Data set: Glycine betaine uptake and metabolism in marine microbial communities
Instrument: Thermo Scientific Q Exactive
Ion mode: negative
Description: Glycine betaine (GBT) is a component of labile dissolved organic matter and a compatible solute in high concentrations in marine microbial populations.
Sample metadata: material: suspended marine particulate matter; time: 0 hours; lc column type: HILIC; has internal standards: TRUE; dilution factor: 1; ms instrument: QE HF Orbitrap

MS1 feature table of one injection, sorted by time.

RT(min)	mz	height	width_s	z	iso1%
9.48	106.922	7.8e4	18	-	-
9.48	330.481	7.7e4	4	-	-
9.48	355.984	5.2e4	13	-	-
9.48	188.100	5.2e4	12	-	-
9.48	138.859	4.1e4	11	-	-
9.48	357.981	3.5e4	13	-	-
9.50	114.919	7.4e4	21	-	-
9.51	110.925	3.3e5	42	-	-
9.51	182.861	3.5e4	17	-	-
9.51	222.969	2.8e4	6	-	-
9.53	172.007	7.7e4	42	-	-
9.53	282.085	5.7e4	9	-	-
9.54	60.983	4.3e5	8	-	-
9.54	61.001	4.1e5	7	-	-
9.54	60.869	2.7e5	14	-	-
9.54	112.922	2.5e5	53	-	-
9.54	179.034	6.0e4	12	-	-
9.56	184.007	3.7e5	91	-	-
9.56	95.024	1.5e5	12	-	-
9.56	138.066	8.7e4	5	-	-
9.56	183.067	4.2e4	6	-	-
9.57	60.966	4.2e5	7	-	-
9.57	126.902	2.0e5	47	-	-
9.57	128.900	1.4e5	50	-	-
9.57	99.008	5.4e4	20	-	-
9.57	152.995	4.1e4	7	-	-
9.59	132.867	8.0e5	12	-	-
9.59	145.051	5.7e5	7	-	-
9.59	108.019	1.4e5	6	-	-
9.59	121.040	1.2e5	7	-	-
9.59	173.082	1.0e5	6	-	-
9.59	162.066	9.8e4	6	-	-
9.59	173.046	9.1e4	7	-	-
9.59	111.019	7.6e4	6	-	-
9.59	161.082	7.2e4	6	-	-
9.59	184.062	6.9e4	6	-	-
9.59	185.083	4.8e4	8	-	-
9.61	146.866	4.0e5	74	-	-
9.61	96.921	1.9e5	11	-	-
9.61	108.936	9.4e4	10	-	-
